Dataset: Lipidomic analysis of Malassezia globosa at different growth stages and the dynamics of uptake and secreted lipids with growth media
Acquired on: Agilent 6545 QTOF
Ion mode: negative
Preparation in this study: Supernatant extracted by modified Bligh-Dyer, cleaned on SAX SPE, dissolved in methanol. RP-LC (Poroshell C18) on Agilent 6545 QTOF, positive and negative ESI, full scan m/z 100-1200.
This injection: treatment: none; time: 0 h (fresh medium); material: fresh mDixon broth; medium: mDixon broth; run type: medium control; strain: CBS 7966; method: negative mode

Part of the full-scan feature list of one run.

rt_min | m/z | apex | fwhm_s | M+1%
7.54 | 691.553 | 2.7e3 | 4 | -
7.54 | 459.297 | 2.7e3 | 4 | -
7.54 | 411.260 | 2.7e3 | 3 | -
7.54 | 609.511 | 2.6e3 | 3 | -
7.54 | 442.304 | 2.6e3 | 4 | -
7.54 | 941.765 | 2.4e3 | 3 | 68
7.54 | 692.554 | 2.3e3 | 3 | -
7.54 | 157.015 | 2.2e3 | 3 | -
7.54 | 279.234 | 2.2e3 | 3 | -
7.54 | 283.288 | 2.0e3 | 3 | -
7.54 | 175.004 | 2.0e3 | 3 | -
7.54 | 443.350 | 1.8e3 | 4 | -
7.54 | 471.294 | 1.8e3 | 4 | -
7.54 | 744.508 | 1.8e3 | 4 | -
7.54 | 470.317 | 1.8e3 | 4 | -
7.54 | 428.270 | 1.7e3 | 4 | -
7.54 | 939.751 | 1.6e3 | 2 | -
7.54 | 706.549 | 1.4e3 | 4 | -
7.54 | 456.305 | 1.4e3 | 5 | -
7.54 | 475.326 | 1.4e3 | 5 | -
7.54 | 477.342 | 1.4e3 | 5 | -
7.54 | 405.270 | 1.4e3 | 3 | -
7.54 | 394.263 | 1.3e3 | 4 | -
7.54 | 690.554 | 1.3e3 | 3 | -
7.54 | 959.774 | 1.3e3 | 3 | -
7.54 | 421.280 | 1.3e3 | 4 | -
7.54 | 703.497 | 1.3e3 | 3 | -
7.54 | 279.304 | 1.3e3 | 3 | -
7.54 | 526.353 | 1.2e3 | 5 | -
7.54 | 447.295 | 1.2e3 | 4 | -
7.54 | 912.755 | 1.1e3 | 2 | -
7.54 | 1331.005 | 1.1e3 | 2 | 82
7.54 | 761.607 | 1.0e3 | 4 | -
7.54 | 508.258 | 1.0e3 | 4 | -
7.54 | 722.561 | 1.0e3 | 5 | -
7.54 | 117.000 | 3.2e3 | 2 | -
7.54 | 387.255 | 3.1e3 | 3 | -
7.54 | 303.200 | 3.1e3 | 4 | -
7.54 | 426.255 | 2.9e3 | 4 | -
7.54 | 398.262 | 2.8e3 | 4 | -
